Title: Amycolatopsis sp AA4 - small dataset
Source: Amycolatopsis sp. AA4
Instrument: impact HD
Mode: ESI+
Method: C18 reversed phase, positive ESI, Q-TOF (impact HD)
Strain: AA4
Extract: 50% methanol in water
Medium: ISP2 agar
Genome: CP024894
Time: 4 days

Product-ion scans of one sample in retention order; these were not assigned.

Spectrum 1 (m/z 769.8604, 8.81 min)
769.856: 999 | 767.538: 58 | 767.028: 30 | 766.512: 59 | 563.368: 37 | 560.494: 35 | 533.342: 50 | 526.032: 30 | 496.832: 49 | 447.290: 51 | 409.282: 33 | 388.735: 30 | 380.228: 39 | 359.206: 39 | 341.197: 33 | 315.183: 34 | 216.903: 29 | 186.099: 39

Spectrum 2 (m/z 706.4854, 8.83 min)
706.485: 999 | 664.454: 92 | 663.454: 311 | 608.396: 94 | 607.391: 201 | 551.326: 160 | 527.152: 37 | 496.322: 63 | 495.266: 109 | 447.290: 61 | 409.258: 35 | 366.103: 33 | 365.096: 128 | 244.146: 31 | 186.103: 32 | 157.082: 31 | 117.064: 35 | 99.052: 63

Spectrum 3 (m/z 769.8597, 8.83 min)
769.857: 999 | 767.516: 47 | 766.507: 43 | 753.501: 46 | 737.500: 49 | 505.322: 62 | 496.317: 49 | 438.279: 64 | 424.269: 57 | 417.258: 68 | 409.264: 43 | 388.236: 43 | 380.241: 45 | 365.096: 79 | 215.126: 47 | 157.103: 52 | 133.061: 67 | 110.043: 42

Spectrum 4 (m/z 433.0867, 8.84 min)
431.245: 42 | 430.319: 73 | 367.099: 77 | 366.098: 114 | 365.097: 999 | 267.032: 501 | 203.034: 50 | 193.024: 41 | 184.961: 121 | 179.011: 79 | 176.045: 57 | 158.939: 53 | 146.979: 54 | 104.965: 63

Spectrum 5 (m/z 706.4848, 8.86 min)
706.484: 999 | 703.449: 42 | 664.459: 168 | 663.455: 340 | 612.920: 47 | 612.414: 49 | 608.388: 81 | 607.390: 256 | 554.362: 37 | 552.329: 74 | 551.324: 212 | 495.264: 64 | 409.256: 45 | 389.244: 41 | 365.096: 138 | 351.220: 50 | 311.146: 37 | 226.939: 53

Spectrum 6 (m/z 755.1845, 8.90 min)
755.186: 999 | 753.645: 83 | 752.533: 47 | 752.235: 62 | 737.513: 53 | 689.220: 153 | 598.388: 60 | 527.148: 69 | 510.320: 45 | 467.300: 67 | 452.271: 44 | 447.289: 51 | 438.275: 53 | 423.252: 46 | 401.007: 44 | 395.242: 62 | 365.095: 54 | 117.066: 64

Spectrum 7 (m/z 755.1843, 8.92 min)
755.183: 999 | 753.622: 70 | 753.571: 38 | 753.479: 41 | 752.419: 37 | 751.486: 48 | 736.482: 39 | 689.195: 96 | 591.143: 38 | 511.326: 42 | 489.810: 36 | 477.300: 48 | 467.299: 43 | 367.130: 37 | 365.095: 40 | 310.168: 36 | 186.104: 64 | 133.061: 47

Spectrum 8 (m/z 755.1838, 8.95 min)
755.182: 999 | 753.630: 70 | 753.486: 108 | 737.499: 58 | 690.216: 58 | 689.209: 93 | 679.467: 48 | 527.153: 100 | 481.302: 50 | 438.186: 61 | 365.095: 74 | 357.179: 51 | 226.931: 55 | 197.093: 49 | 176.045: 63 | 175.117: 48 | 163.042: 55 | 157.099: 50

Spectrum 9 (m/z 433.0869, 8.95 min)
431.346: 47 | 431.302: 49 | 431.259: 47 | 430.314: 170 | 366.098: 60 | 365.096: 999 | 291.099: 54 | 267.030: 492 | 203.044: 47 | 188.996: 52 | 184.958: 200 | 184.869: 46 | 179.006: 56 | 176.997: 89 | 164.992: 83 | 162.027: 100 | 104.966: 168 | 90.948: 52

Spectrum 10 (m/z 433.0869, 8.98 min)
431.335: 116 | 431.201: 64 | 430.316: 61 | 367.107: 46 | 366.098: 189 | 365.097: 999 | 347.090: 55 | 268.040: 49 | 267.030: 523 | 207.008: 41 | 203.034: 67 | 184.958: 95 | 176.990: 87 | 165.068: 45 | 146.983: 88 | 104.963: 116 | 90.948: 41 | 80.917: 61

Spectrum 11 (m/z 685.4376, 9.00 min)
685.434: 999 | 683.645: 62 | 683.437: 477 | 554.372: 27 | 539.302: 32 | 527.147: 56 | 511.347: 39 | 365.098: 40 | 267.033: 57 | 253.089: 28 | 216.904: 30 | 184.966: 34 | 145.027: 28

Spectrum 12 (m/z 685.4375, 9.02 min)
685.437: 999 | 683.638: 38 | 683.437: 458 | 683.368: 23 | 666.934: 27 | 527.157: 40 | 365.096: 54 | 341.191: 32 | 208.983: 24 | 179.047: 25 | 117.063: 28

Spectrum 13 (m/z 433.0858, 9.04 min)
430.316: 69 | 366.100: 147 | 365.096: 999 | 267.031: 534 | 226.934: 62 | 203.033: 49 | 193.022: 44 | 192.990: 71 | 184.958: 99 | 184.865: 49 | 176.045: 45 | 164.991: 59 | 162.027: 45 | 158.940: 48 | 146.980: 79 | 116.964: 40 | 104.964: 73 | 90.949: 68

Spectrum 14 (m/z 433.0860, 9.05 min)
431.251: 43 | 430.312: 40 | 366.102: 170 | 365.097: 999 | 325.026: 29 | 269.041: 50 | 267.032: 414 | 207.004: 30 | 184.960: 48 | 176.995: 31 | 162.027: 44 | 158.982: 35 | 158.942: 46 | 146.980: 45 | 104.966: 51 | 90.946: 53 | 86.067: 30

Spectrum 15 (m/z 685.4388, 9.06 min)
685.439: 999 | 683.627: 108 | 683.435: 652 | 683.319: 37 | 682.714: 43 | 682.416: 41 | 619.453: 38 | 527.163: 109 | 365.094: 80 | 176.042: 95 | 175.013: 52

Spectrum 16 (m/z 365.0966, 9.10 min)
365.096: 999 | 363.154: 56 | 347.088: 78 | 324.351: 76 | 226.933: 64 | 203.032: 111 | 184.869: 89 | 158.945: 72 | 90.948: 91

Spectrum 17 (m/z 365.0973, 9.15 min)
365.097: 999 | 363.158: 52 | 363.089: 44 | 307.145: 40 | 226.932: 55 | 203.038: 95 | 184.868: 40 | 162.027: 110 | 158.943: 70 | 90.948: 230

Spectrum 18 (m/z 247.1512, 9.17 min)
165.092: 87 | 149.065: 37 | 148.065: 216 | 125.063: 107 | 124.061: 999 | 107.035: 39 | 106.057: 38

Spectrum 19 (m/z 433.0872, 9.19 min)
430.313: 23 | 367.095: 26 | 366.103: 155 | 365.096: 999 | 365.028: 25 | 347.084: 26 | 305.070: 23 | 267.031: 609 | 226.937: 24 | 203.036: 43 | 188.993: 32 | 184.869: 48 | 176.996: 55 | 164.991: 30 | 158.942: 64 | 146.980: 40 | 104.962: 56 | 90.947: 24

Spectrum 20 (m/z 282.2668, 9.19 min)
282.266: 335 | 280.248: 54 | 241.259: 148 | 240.253: 999 | 208.867: 71 | 152.034: 95 | 146.977: 54 | 85.071: 74 | 83.056: 71

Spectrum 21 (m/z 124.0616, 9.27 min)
124.061: 999 | 122.071: 71 | 107.032: 131 | 95.022: 45 | 84.033: 65 | 83.030: 274 | 79.024: 39 | 79.006: 39

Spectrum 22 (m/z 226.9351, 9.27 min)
212.090: 47 | 189.091: 45 | 185.191: 103 | 184.186: 999 | 183.061: 52 | 182.062: 47 | 172.061: 64 | 170.059: 49 | 148.065: 151 | 128.122: 87 | 100.082: 57 | 97.072: 53 | 90.947: 306 | 86.072: 47 | 83.054: 109

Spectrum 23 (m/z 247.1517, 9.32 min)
189.094: 42 | 165.093: 109 | 149.067: 27 | 148.064: 223 | 125.064: 57 | 124.061: 999 | 108.035: 20 | 107.033: 73 | 83.031: 36

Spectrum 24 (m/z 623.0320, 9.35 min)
623.033: 999 | 558.020: 172 | 541.007: 113 | 540.003: 738 | 477.985: 246 | 475.990: 141 | 455.982: 162 | 415.966: 127 | 413.971: 68 | 393.965: 140 | 391.967: 37 | 351.950: 52 | 331.943: 67 | 291.926: 36 | 289.930: 66 | 269.924: 40

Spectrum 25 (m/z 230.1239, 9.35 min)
230.124: 999 | 212.097: 28 | 189.092: 44 | 149.059: 154 | 148.065: 223 | 144.057: 34 | 131.946: 38 | 130.936: 28 | 128.938: 58 | 124.062: 474 | 120.940: 30 | 119.950: 62 | 118.940: 89 | 107.033: 281 | 100.931: 33 | 82.033: 35

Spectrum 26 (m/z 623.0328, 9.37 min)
623.032: 999 | 558.016: 253 | 541.006: 97 | 540.005: 801 | 478.984: 44 | 477.984: 316 | 475.987: 228 | 457.978: 59 | 455.983: 169 | 415.967: 122 | 413.971: 101 | 395.959: 37 | 393.964: 189 | 353.945: 48 | 351.951: 79 | 331.943: 76 | 289.932: 46 | 287.935: 43

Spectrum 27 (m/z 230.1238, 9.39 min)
230.123: 999 | 189.094: 111 | 150.061: 45 | 149.058: 234 | 148.064: 228 | 141.957: 50 | 129.946: 90 | 128.937: 93 | 127.007: 47 | 124.061: 798 | 119.949: 177 | 118.941: 409 | 108.050: 45 | 107.032: 279 | 102.064: 54

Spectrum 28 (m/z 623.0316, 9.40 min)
623.033: 999 | 558.016: 245 | 541.006: 65 | 540.004: 834 | 478.987: 59 | 477.987: 343 | 475.989: 157 | 457.976: 44 | 455.982: 153 | 415.966: 100 | 413.969: 104 | 393.963: 197 | 373.959: 43 | 351.951: 77 | 331.942: 94 | 329.949: 38 | 291.926: 48 | 289.932: 54

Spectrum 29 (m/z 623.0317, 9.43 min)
623.031: 999 | 559.015: 45 | 558.017: 291 | 541.005: 85 | 540.004: 852 | 478.983: 47 | 477.986: 323 | 475.989: 240 | 455.982: 178 | 415.966: 96 | 413.970: 111 | 393.963: 237 | 351.952: 68 | 333.938: 44 | 331.944: 99 | 291.924: 50 | 289.931: 51 | 269.922: 50

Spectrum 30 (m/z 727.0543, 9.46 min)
716.452: 350 | 715.446: 910 | 628.410: 296 | 611.287: 237 | 602.780: 268 | 555.244: 248 | 554.747: 352 | 489.196: 342 | 369.145: 259 | 368.651: 235 | 260.093: 487 | 242.080: 242 | 232.097: 866 | 189.104: 561 | 184.088: 999 | 167.060: 946 | 110.045: 372 | 86.067: 266

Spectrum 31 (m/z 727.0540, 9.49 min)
716.447: 496 | 715.446: 998 | 555.247: 283 | 554.751: 239 | 546.237: 365 | 545.740: 261 | 515.330: 246 | 498.199: 385 | 489.199: 626 | 260.091: 474 | 232.095: 981 | 214.083: 341 | 199.161: 365 | 189.104: 320 | 184.088: 999 | 167.060: 975 | 110.045: 256 | 86.067: 720

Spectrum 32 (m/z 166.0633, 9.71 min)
164.071: 183 | 162.054: 34 | 149.048: 60 | 124.062: 88 | 123.068: 42 | 121.060: 34 | 121.035: 29 | 120.055: 190 | 113.939: 31 | 108.029: 30 | 105.017: 32 | 103.027: 162 | 102.942: 143 | 91.025: 29 | 85.936: 31 | 84.930: 999 | 77.006: 54

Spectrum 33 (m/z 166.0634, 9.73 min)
164.071: 204 | 147.043: 76 | 135.043: 50 | 124.060: 44 | 123.069: 41 | 122.033: 70 | 120.057: 198 | 120.021: 43 | 118.040: 52 | 109.025: 43 | 103.026: 166 | 102.942: 60 | 84.929: 999 | 77.007: 56 | 72.908: 45

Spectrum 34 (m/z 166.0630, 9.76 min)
164.071: 176 | 147.046: 54 | 124.063: 64 | 123.038: 46 | 120.054: 216 | 120.019: 72 | 108.027: 54 | 107.035: 47 | 103.027: 143 | 102.941: 64 | 85.933: 50 | 84.929: 999

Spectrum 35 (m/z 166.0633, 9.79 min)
164.068: 106 | 149.048: 142 | 141.000: 37 | 136.916: 35 | 124.040: 40 | 123.042: 35 | 122.035: 58 | 121.036: 42 | 120.054: 87 | 120.018: 54 | 103.026: 137 | 102.941: 92 | 93.039: 67 | 84.929: 999 | 72.906: 60

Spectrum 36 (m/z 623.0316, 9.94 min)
623.032: 999 | 558.016: 258 | 541.006: 88 | 540.003: 821 | 477.985: 290 | 475.991: 192 | 455.983: 153 | 415.965: 111 | 413.971: 104 | 393.965: 176 | 373.955: 39 | 351.951: 66 | 331.944: 86 | 289.932: 43 | 125.966: 42

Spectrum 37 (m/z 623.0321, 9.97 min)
623.031: 999 | 558.014: 266 | 541.006: 99 | 540.004: 807 | 477.986: 278 | 475.988: 162 | 457.979: 61 | 455.982: 142 | 415.966: 122 | 413.970: 100 | 395.961: 41 | 393.964: 166 | 351.951: 55 | 331.943: 80 | 289.930: 38

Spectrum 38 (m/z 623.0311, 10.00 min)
623.031: 999 | 558.014: 245 | 541.005: 87 | 540.004: 847 | 477.985: 304 | 475.990: 187 | 457.978: 60 | 455.983: 181 | 415.967: 130 | 413.970: 139 | 393.963: 163 | 351.952: 70 | 331.945: 89 | 289.931: 40 | 269.926: 39
